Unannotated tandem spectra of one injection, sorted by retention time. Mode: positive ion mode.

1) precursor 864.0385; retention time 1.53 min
VERY STRONG (50-100%) | 243.0186
STRONG (15-50%) | 225.0085 244.0222 245.0170 261.0295
MEDIUM (4-15%) | 145.0766 217.0239 227.0051 622.0212 644.0123

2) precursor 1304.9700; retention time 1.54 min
VERY STRONG (50-100%) | 701.9583
STRONG (15-50%) | 683.9519 702.9638 703.9602 711.9586 1304.9651
MEDIUM (4-15%) | 644.0133 684.9487 685.9486 713.9521

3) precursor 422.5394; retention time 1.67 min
VERY STRONG (50-100%) | 131.0019 149.0112
STRONG (15-50%) | 112.9913 393.9684
MEDIUM (4-15%) | 100.9894 167.0228 247.9353 309.9525 413.9734 415.9679

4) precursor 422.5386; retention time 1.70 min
VERY STRONG (50-100%) | 131.0013
STRONG (15-50%) | 149.0140 167.0223
MEDIUM (4-15%) | 112.9921 246.9242 290.9277 393.9697

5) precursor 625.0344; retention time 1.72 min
VERY STRONG (50-100%) | 622.0289
STRONG (15-50%) | 623.0316
MEDIUM (4-15%) | 477.9899 540.0065

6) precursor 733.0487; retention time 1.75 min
VERY STRONG (50-100%) | 644.0107
STRONG (15-50%) | 115.0372 131.0016 622.0295
MEDIUM (4-15%) | 377.0161 623.0312 645.0150

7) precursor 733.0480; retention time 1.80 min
VERY STRONG (50-100%) | 644.0104
STRONG (15-50%) | 131.0016 622.0284
MEDIUM (4-15%) | 115.0350 149.0118 377.0177 623.0338 645.0092

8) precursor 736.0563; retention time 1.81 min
VERY STRONG (50-100%) | 644.0093
STRONG (15-50%) | 131.0017 622.0298
MEDIUM (4-15%) | 115.0355 149.0129 167.0232 377.0170 602.0217 623.0300 645.0119

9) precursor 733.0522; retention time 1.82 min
VERY STRONG (50-100%) | 644.0112
STRONG (15-50%) | 131.0021 622.0304
MEDIUM (4-15%) | 115.0369 149.0125 377.0167 602.0167 623.0322 645.0193

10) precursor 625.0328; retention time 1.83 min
VERY STRONG (50-100%) | 622.0287
STRONG (15-50%) | 623.0312
MEDIUM (4-15%) | 477.9896 540.0061

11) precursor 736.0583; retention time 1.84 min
VERY STRONG (50-100%) | 622.0282 644.0111
STRONG (15-50%) | 131.0007 377.0173 645.0109
MEDIUM (4-15%) | 115.0361 149.0127 602.0244 623.0361

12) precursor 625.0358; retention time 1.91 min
VERY STRONG (50-100%) | 622.0287
STRONG (15-50%) | 623.0320
MEDIUM (4-15%) | 540.0061

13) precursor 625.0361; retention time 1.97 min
VERY STRONG (50-100%) | 622.0285
STRONG (15-50%) | 623.0312
MEDIUM (4-15%) | 477.9888 540.0061

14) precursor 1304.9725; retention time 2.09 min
VERY STRONG (50-100%) | 701.9581
STRONG (15-50%) | 683.9460 703.9530
MEDIUM (4-15%) | 226.9520 685.9502 702.9586 704.9660 711.9594 713.9504 1304.9758

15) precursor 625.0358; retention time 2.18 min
VERY STRONG (50-100%) | 622.0289
STRONG (15-50%) | 623.0318
MEDIUM (4-15%) | 477.9899 540.0061

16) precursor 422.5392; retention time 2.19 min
VERY STRONG (50-100%) | 131.0017
STRONG (15-50%) | 98.9753 112.9936 149.0124 393.9659
MEDIUM (4-15%) | 100.9900 167.0233

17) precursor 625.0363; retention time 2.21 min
VERY STRONG (50-100%) | 622.0289
STRONG (15-50%) | 623.0316
MEDIUM (4-15%) | 477.9891 540.0061

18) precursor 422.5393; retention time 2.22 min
VERY STRONG (50-100%) | 131.0014
STRONG (15-50%) | 149.0121 167.0217
MEDIUM (4-15%) | 112.9908 194.9338 311.9492 331.9552 351.9630

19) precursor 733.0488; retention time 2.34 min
VERY STRONG (50-100%) | 644.0102
STRONG (15-50%) | 115.0368 131.0011 622.0322
MEDIUM (4-15%) | 149.0126 377.0177 623.0319 645.0153

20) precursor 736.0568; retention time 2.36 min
VERY STRONG (50-100%) | 644.0104
STRONG (15-50%) | 622.0313
MEDIUM (4-15%) | 115.0372 131.0021 149.0129 377.0192 623.0306 645.0159

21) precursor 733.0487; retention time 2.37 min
VERY STRONG (50-100%) | 644.0096
STRONG (15-50%) | 622.0300
MEDIUM (4-15%) | 112.9919 115.0333 131.0005 149.0115 377.0152 386.0192 623.0320 645.0134

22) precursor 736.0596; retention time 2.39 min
VERY STRONG (50-100%) | 644.0120
STRONG (15-50%) | 115.0372 131.0023 622.0302
MEDIUM (4-15%) | 149.0122 377.0170 623.0323 645.0150

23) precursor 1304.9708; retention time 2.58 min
VERY STRONG (50-100%) | 701.9600
STRONG (15-50%) | 683.9498 702.9649 703.9588 711.9579 1304.9714
MEDIUM (4-15%) | 681.9569 685.9475 704.9606 713.9578

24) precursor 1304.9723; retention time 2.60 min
VERY STRONG (50-100%) | 701.9613
STRONG (15-50%) | 683.9525 703.9613 1304.9648
MEDIUM (4-15%) | 685.9530 686.9504 702.9631 704.9650 711.9575 713.9478

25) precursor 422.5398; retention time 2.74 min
VERY STRONG (50-100%) | 131.0020 149.0118
STRONG (15-50%) | 98.9757 112.9916 167.0208 331.9597
MEDIUM (4-15%) | 298.9969 329.9934

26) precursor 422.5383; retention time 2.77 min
VERY STRONG (50-100%) | 131.0004
STRONG (15-50%) | 149.0131
MEDIUM (4-15%) | 112.9911 119.0007 167.0224 415.9769

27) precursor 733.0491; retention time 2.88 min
VERY STRONG (50-100%) | 644.0090
STRONG (15-50%) | 131.0012 622.0313
MEDIUM (4-15%) | 115.0366 149.0120 377.0148 602.0189 623.0308 645.0140

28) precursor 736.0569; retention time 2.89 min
VERY STRONG (50-100%) | 622.0323 644.0122
STRONG (15-50%) | 115.0368 131.0022 645.0126
MEDIUM (4-15%) | 149.0134 377.0162 602.0159 623.0302 641.0003

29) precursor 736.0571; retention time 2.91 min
VERY STRONG (50-100%) | 622.0268 644.0097
STRONG (15-50%) | 131.0015 645.0129
MEDIUM (4-15%) | 115.0353 149.0137 167.0248 377.0191 602.0223 623.0410

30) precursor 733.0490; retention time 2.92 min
VERY STRONG (50-100%) | 622.0276 644.0114
STRONG (15-50%) | 115.0366 131.0014
MEDIUM (4-15%) | 112.9898 149.0117 377.0168 602.0189 623.0296 645.0159

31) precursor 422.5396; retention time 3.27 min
VERY STRONG (50-100%) | 131.0015
STRONG (15-50%) | 112.9909 149.0125 167.0213 415.9757
MEDIUM (4-15%) | 84.0773 98.9728 132.0056 134.9987

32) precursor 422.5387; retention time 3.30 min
VERY STRONG (50-100%) | 131.0018
STRONG (15-50%) | 149.0103
MEDIUM (4-15%) | 98.9764 112.9903 132.0053 151.0074 167.0222 318.9916 331.9533 351.9691

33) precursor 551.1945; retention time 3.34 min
VERY STRONG (50-100%) | 551.1944
STRONG (15-50%) | 489.1978
MEDIUM (4-15%) | 461.1266 490.2037 491.1786
WEAK (0-4%) | 407.1488 408.1564 489.1485 493.2099 549.1759

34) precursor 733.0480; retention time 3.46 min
VERY STRONG (50-100%) | 622.0286 644.0119
STRONG (15-50%) | 131.0033 377.0170 645.0146
MEDIUM (4-15%) | 115.0349 149.0141 167.0219 602.0240 623.0350

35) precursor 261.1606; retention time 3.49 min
VERY STRONG (50-100%) | 160.0757
STRONG (15-50%) | 131.0018
MEDIUM (4-15%) | 98.9757 143.0723 144.0436 145.0524 149.0131 161.0793 170.0587 202.0866

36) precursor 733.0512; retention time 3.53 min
VERY STRONG (50-100%) | 622.0312 644.0106
STRONG (15-50%) | 131.0013 377.0164
MEDIUM (4-15%) | 115.0361 149.0123 167.0234 602.0168 623.0272 645.0109

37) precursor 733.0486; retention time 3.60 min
VERY STRONG (50-100%) | 622.0312 644.0116
STRONG (15-50%) | 131.0011 149.0126 377.0181 623.0327
MEDIUM (4-15%) | 115.0356 167.0208 602.0289 645.0090

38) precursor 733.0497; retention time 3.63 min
VERY STRONG (50-100%) | 622.0254 644.0100
STRONG (15-50%) | 131.0010 377.0179
MEDIUM (4-15%) | 115.0340 149.0113 471.1126 602.0275 645.0139 731.2300

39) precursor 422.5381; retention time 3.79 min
VERY STRONG (50-100%) | 131.0016
STRONG (15-50%) | 149.0121 167.0213
MEDIUM (4-15%) | 112.9907 191.9573 269.9311 303.9503 415.9767 420.1905

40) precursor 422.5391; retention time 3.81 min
VERY STRONG (50-100%) | 131.0018
STRONG (15-50%) | 112.9908 149.0119
MEDIUM (4-15%) | 175.0403 207.0665 287.9530 331.9621 357.0888 393.9669 415.9758

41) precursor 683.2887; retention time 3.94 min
VERY STRONG (50-100%) | 683.2882
STRONG (15-50%) | 317.0858 389.1927
WEAK (0-4%) | 106.0294 220.0614 238.0705 318.0862 389.1467 390.1960 622.0351

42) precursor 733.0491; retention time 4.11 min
VERY STRONG (50-100%) | 622.0294 644.0095
STRONG (15-50%) | 131.0018 377.0166
MEDIUM (4-15%) | 115.0367 149.0111 497.0935 602.0236 623.0313 645.0103

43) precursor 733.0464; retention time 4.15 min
VERY STRONG (50-100%) | 644.0112
STRONG (15-50%) | 131.0013 149.0115 622.0272
MEDIUM (4-15%) | 115.0371 276.0653 377.0135 602.0370 623.0376 645.0179

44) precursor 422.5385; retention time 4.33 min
VERY STRONG (50-100%) | 131.0020
STRONG (15-50%) | 149.0120 167.0244
MEDIUM (4-15%) | 112.9915 123.0793 188.9583 282.8909 354.9402 393.9622 413.9732

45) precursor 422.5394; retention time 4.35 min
VERY STRONG (50-100%) | 131.0015 149.0127
STRONG (15-50%) | 98.9758
MEDIUM (4-15%) | 112.9905 167.0228 248.9976 288.9821 331.9562 393.9688

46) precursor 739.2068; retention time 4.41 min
VERY STRONG (50-100%) | 301.0710 644.0096
STRONG (15-50%) | 302.0750
MEDIUM (4-15%) | 115.0373 127.0384 145.0502 645.0195 646.0132

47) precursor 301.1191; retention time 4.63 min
VERY STRONG (50-100%) | 195.0920
STRONG (15-50%) | 196.0943 241.0991 259.1074 287.1021
MEDIUM (4-15%) | 167.0711 168.0804 178.0653 213.1011 269.0904

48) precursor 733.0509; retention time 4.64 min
VERY STRONG (50-100%) | 622.0330 644.0112
STRONG (15-50%) | 115.0367 131.0016 377.0172
MEDIUM (4-15%) | 149.0102 602.0121 623.0278 645.0108

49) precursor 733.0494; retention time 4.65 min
VERY STRONG (50-100%) | 622.0327 644.0089
STRONG (15-50%) | 131.0010 377.0197
MEDIUM (4-15%) | 112.9918 115.0369 149.0119 602.0305 623.0287 645.0110

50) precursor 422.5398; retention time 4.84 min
VERY STRONG (50-100%) | 131.0016
STRONG (15-50%) | 112.9914 149.0119
MEDIUM (4-15%) | 98.9770 100.9920 287.9443 290.9300 331.9499 393.9785 413.9736

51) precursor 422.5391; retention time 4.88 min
VERY STRONG (50-100%) | 131.0013
STRONG (15-50%) | 149.0117
MEDIUM (4-15%) | 90.9782 98.9727 112.9904 167.0204 393.9651 415.9804

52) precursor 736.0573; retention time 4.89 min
VERY STRONG (50-100%) | 622.0308 644.0096
STRONG (15-50%) | 115.0353 131.0010 149.0119 645.0168
MEDIUM (4-15%) | 158.9648 223.0486 623.0411 624.0357

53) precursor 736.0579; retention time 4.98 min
VERY STRONG (50-100%) | 622.0285 644.0118
STRONG (15-50%) | 131.0024 377.0153 645.0113
MEDIUM (4-15%) | 112.9907 115.0369 149.0129 602.0190 623.0257

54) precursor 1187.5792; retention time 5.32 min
VERY STRONG (50-100%) | 171.0646
STRONG (15-50%) | 231.0842 1115.4999
MEDIUM (4-15%) | 85.0292 111.0452 147.0644 232.0899 437.3429 455.3563 473.3622

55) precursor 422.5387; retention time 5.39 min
VERY STRONG (50-100%) | 131.0020 149.0131
STRONG (15-50%) | 112.9908 393.9687
MEDIUM (4-15%) | 98.9750 134.9951 151.0082 167.0208 415.9762

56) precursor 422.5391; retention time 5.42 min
VERY STRONG (50-100%) | 131.0020
STRONG (15-50%) | 149.0131
MEDIUM (4-15%) | 112.9892 377.0116 415.9812

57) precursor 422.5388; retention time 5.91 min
VERY STRONG (50-100%) | 131.0019
STRONG (15-50%) | 98.9750 112.9912 149.0103 413.9706
MEDIUM (4-15%) | 167.0244 334.8901 393.9704

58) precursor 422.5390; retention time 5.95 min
VERY STRONG (50-100%) | 131.0008 149.0107
STRONG (15-50%) | 112.9903 167.0220 223.0534
MEDIUM (4-15%) | 311.9563

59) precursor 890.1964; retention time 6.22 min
VERY STRONG (50-100%) | 269.1725 644.0098
STRONG (15-50%) | 270.1774
MEDIUM (4-15%) | 267.1231 283.0226 645.0198

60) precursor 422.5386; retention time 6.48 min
VERY STRONG (50-100%) | 131.0019
STRONG (15-50%) | 149.0159
MEDIUM (4-15%) | 82.9810 331.9560 415.9720

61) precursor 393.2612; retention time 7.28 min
VERY STRONG (50-100%) | 393.2608
MEDIUM (4-15%) | 290.4803 391.2430

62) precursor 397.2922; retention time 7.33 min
VERY STRONG (50-100%) | 397.2912
STRONG (15-50%) | 319.1955 337.2066
MEDIUM (4-15%) | 86.0956 115.9599 124.9995 163.0154 311.2966 320.1984 379.3165

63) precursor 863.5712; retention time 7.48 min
VERY STRONG (50-100%) | 603.5342 604.5336
STRONG (15-50%) | 601.5176
MEDIUM (4-15%) | 175.1498 184.0769 263.2382 267.2750 285.0243 602.5220 605.5500

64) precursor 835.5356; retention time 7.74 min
VERY STRONG (50-100%) | 184.0734 575.5030
STRONG (15-50%) | 576.5078 577.5109
MEDIUM (4-15%) | 85.0985 185.0760 578.5214 780.5549 832.5660

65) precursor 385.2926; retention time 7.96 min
VERY STRONG (50-100%) | 385.2924
STRONG (15-50%) | 324.3261
MEDIUM (4-15%) | 325.3293

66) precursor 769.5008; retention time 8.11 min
VERY STRONG (50-100%) | 184.0729
STRONG (15-50%) | 195.0036 433.2350 457.2314 769.4930
MEDIUM (4-15%) | 185.0771 337.2688 439.2288 597.4828 599.4984

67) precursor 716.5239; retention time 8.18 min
VERY STRONG (50-100%) | 306.2792
STRONG (15-50%) | 307.2839
MEDIUM (4-15%) | 184.0744 282.2814 308.2896 313.2722 577.5176 578.5205

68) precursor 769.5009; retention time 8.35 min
VERY STRONG (50-100%) | 184.0731
STRONG (15-50%) | 195.0025 457.2338 599.5005 769.4963
MEDIUM (4-15%) | 164.0076 313.2750 378.2131 433.2348 434.2413

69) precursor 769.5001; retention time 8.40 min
VERY STRONG (50-100%) | 184.0732
STRONG (15-50%) | 195.0038 433.2359 457.2363 769.4990
MEDIUM (4-15%) | 164.0082 378.2044 458.2294 599.5144 766.5289

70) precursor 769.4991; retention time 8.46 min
VERY STRONG (50-100%) | 184.0740
STRONG (15-50%) | 195.0020 769.4963
MEDIUM (4-15%) | 337.2776 378.2115 433.2350 457.2349 599.5015 603.5376 766.5401

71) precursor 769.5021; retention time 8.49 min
VERY STRONG (50-100%) | 184.0741
STRONG (15-50%) | 195.0028 433.2332 769.5055
MEDIUM (4-15%) | 337.2742 378.2063 457.2309 458.2406 599.5067 600.5073

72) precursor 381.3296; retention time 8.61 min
VERY STRONG (50-100%) | 381.3302
STRONG (15-50%) | 111.0365 129.0482 145.0426 363.3221
MEDIUM (4-15%) | 113.0170 127.0318 130.0452 347.2853 364.3243

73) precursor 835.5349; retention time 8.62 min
VERY STRONG (50-100%) | 575.5024
STRONG (15-50%) | 184.0725 576.5083 577.5101 780.5490
MEDIUM (4-15%) | 146.9834 207.9970 239.2399 313.2781 781.5590

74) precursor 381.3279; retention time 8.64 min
VERY STRONG (50-100%) | 381.3293
STRONG (15-50%) | 129.0478 145.0423 363.3193
MEDIUM (4-15%) | 111.0383 131.0298 146.0453 364.3228 365.2961 379.2809

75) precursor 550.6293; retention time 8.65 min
VERY STRONG (50-100%) | 550.6292
MEDIUM (4-15%) | 244.1518 321.2100 337.2029 339.2245 376.2751 376.7786 379.2816 478.3353 547.4094

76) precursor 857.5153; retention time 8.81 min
VERY STRONG (50-100%) | 283.0189
STRONG (15-50%) | 184.0738 575.5051 601.5201 603.5365 857.5148
MEDIUM (4-15%) | 502.3257 504.3449 576.5154 602.5183

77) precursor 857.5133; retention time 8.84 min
VERY STRONG (50-100%) | 283.0189
STRONG (15-50%) | 184.0752 575.5099 601.5195 603.5371 857.5179
MEDIUM (4-15%) | 284.0230 478.3289 576.5121 597.4882

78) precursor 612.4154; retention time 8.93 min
VERY STRONG (50-100%) | 612.4133
STRONG (15-50%) | 283.2638
MEDIUM (4-15%) | 284.2678 515.3728 610.5851
WEAK (0-4%) | 311.2947

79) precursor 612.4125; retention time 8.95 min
VERY STRONG (50-100%) | 612.4120
MEDIUM (4-15%) | 283.2675 478.3230
WEAK (0-4%) | 515.3665

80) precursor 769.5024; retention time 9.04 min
VERY STRONG (50-100%) | 184.0737
STRONG (15-50%) | 195.0027 769.4981
MEDIUM (4-15%) | 120.9660 164.0085 337.2729 339.2922 433.2353 457.2281 766.5345

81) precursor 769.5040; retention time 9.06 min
VERY STRONG (50-100%) | 184.0742
STRONG (15-50%) | 195.0043 433.2315 457.2292 769.5027
MEDIUM (4-15%) | 164.0078 185.0759 337.2731 415.2214 599.5011

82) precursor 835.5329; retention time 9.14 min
VERY STRONG (50-100%) | 575.5041
STRONG (15-50%) | 184.0740 576.5048 780.5455
MEDIUM (4-15%) | 146.9805 573.4859 577.5125 597.4910 721.4775 832.5596

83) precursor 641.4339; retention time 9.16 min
VERY STRONG (50-100%) | 641.4336
STRONG (15-50%) | 283.2650
MEDIUM (4-15%) | 311.2931 312.2979 638.6133
WEAK (0-4%) | 284.2661 545.3948 621.3976 639.4293 639.6193

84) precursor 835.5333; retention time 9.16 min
VERY STRONG (50-100%) | 575.5052
STRONG (15-50%) | 184.0731 576.5081 577.5130
MEDIUM (4-15%) | 146.9799 239.2386 573.4923 574.4915 578.5256 780.5578

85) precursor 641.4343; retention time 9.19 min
VERY STRONG (50-100%) | 641.4360
STRONG (15-50%) | 283.2656
MEDIUM (4-15%) | 284.2672 311.3005 312.3006 638.6091 639.6147
WEAK (0-4%) | 181.0848 639.3872

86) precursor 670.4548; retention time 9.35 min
VERY STRONG (50-100%) | 670.4557
MEDIUM (4-15%) | 311.2953 575.5052 576.5033
WEAK (0-4%) | 109.1016 283.2627 573.4951 574.4938 667.6328 668.6230

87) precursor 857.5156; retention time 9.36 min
VERY STRONG (50-100%) | 283.0201
STRONG (15-50%) | 184.0733 601.5173 857.5142
MEDIUM (4-15%) | 575.5019 576.5031 597.4916 599.5009 603.5378 673.6191

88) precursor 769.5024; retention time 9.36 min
VERY STRONG (50-100%) | 184.0736
STRONG (15-50%) | 769.4999
MEDIUM (4-15%) | 120.9667 164.0094 195.0039 433.2346 457.2346 599.5028 766.0159 766.5333

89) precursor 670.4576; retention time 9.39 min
VERY STRONG (50-100%) | 670.4544
STRONG (15-50%) | 311.2946
MEDIUM (4-15%) | 283.2621 575.5071 576.5081
WEAK (0-4%) | 312.3019 573.4891 574.4878 650.6616 667.6684

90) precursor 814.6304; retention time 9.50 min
VERY STRONG (50-100%) | 184.0738
STRONG (15-50%) | 146.9818 811.6031
MEDIUM (4-15%) | 606.5546 627.5327 628.5358 629.5497 751.5231 752.5261 812.6048

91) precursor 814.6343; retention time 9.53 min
VERY STRONG (50-100%) | 184.0737
STRONG (15-50%) | 146.9824 811.6023
MEDIUM (4-15%) | 185.0762 627.5336 628.5361 629.5423 752.5275 812.6109 814.6303

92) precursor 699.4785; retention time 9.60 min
VERY STRONG (50-100%) | 599.5035 699.4759
STRONG (15-50%) | 600.5089
MEDIUM (4-15%) | 95.0835 123.1184 155.0098 263.2380 337.2763 601.5176 603.5341

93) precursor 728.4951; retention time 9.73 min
VERY STRONG (50-100%) | 728.4948
MEDIUM (4-15%) | 123.1149 184.0725 293.2137 313.2759 631.5664
WEAK (0-4%) | 155.0120 314.2877 337.2758 629.4699

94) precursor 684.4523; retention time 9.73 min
VERY STRONG (50-100%) | 684.4526
MEDIUM (4-15%) | 237.1093 313.2703 661.4472 661.9557
WEAK (0-4%) | 211.0933 441.2134

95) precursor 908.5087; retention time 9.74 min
VERY STRONG (50-100%) | 305.9799
STRONG (15-50%) | 306.9797 908.5011
MEDIUM (4-15%) | 104.1073 286.9928 303.9871 307.9812 603.5354 837.6500 906.5013

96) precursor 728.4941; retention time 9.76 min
VERY STRONG (50-100%) | 728.4963
MEDIUM (4-15%) | 184.0734
WEAK (0-4%) | 123.0441 295.1447 313.2713 337.2710 587.5491 629.4609 631.5778 685.4326

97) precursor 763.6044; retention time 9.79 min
VERY STRONG (50-100%) | 184.0732 393.2976
STRONG (15-50%) | 394.3011
MEDIUM (4-15%) | 185.0761 760.5809

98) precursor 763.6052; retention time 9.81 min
VERY STRONG (50-100%) | 184.0731 393.2972
STRONG (15-50%) | 394.3010
MEDIUM (4-15%) | 185.0768 760.5803

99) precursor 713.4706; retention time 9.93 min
VERY STRONG (50-100%) | 306.2801 575.5025 713.4733
STRONG (15-50%) | 307.2843
MEDIUM (4-15%) | 263.2381 282.2806 313.2728 576.5087 599.5115 690.4662

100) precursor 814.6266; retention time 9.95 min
VERY STRONG (50-100%) | 184.0729
STRONG (15-50%) | 146.9810 811.5984
MEDIUM (4-15%) | 185.0769 627.5306 628.5347 629.5492 752.5253 812.6039 814.6246

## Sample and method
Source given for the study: food metagenome
MS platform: maXis
Preparation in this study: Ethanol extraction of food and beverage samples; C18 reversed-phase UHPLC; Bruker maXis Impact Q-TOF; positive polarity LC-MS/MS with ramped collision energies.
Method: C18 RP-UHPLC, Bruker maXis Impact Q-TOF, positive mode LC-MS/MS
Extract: ethanol
Material: food and beverage
Title: Global Foodomics dataset 3500
Keywords: food
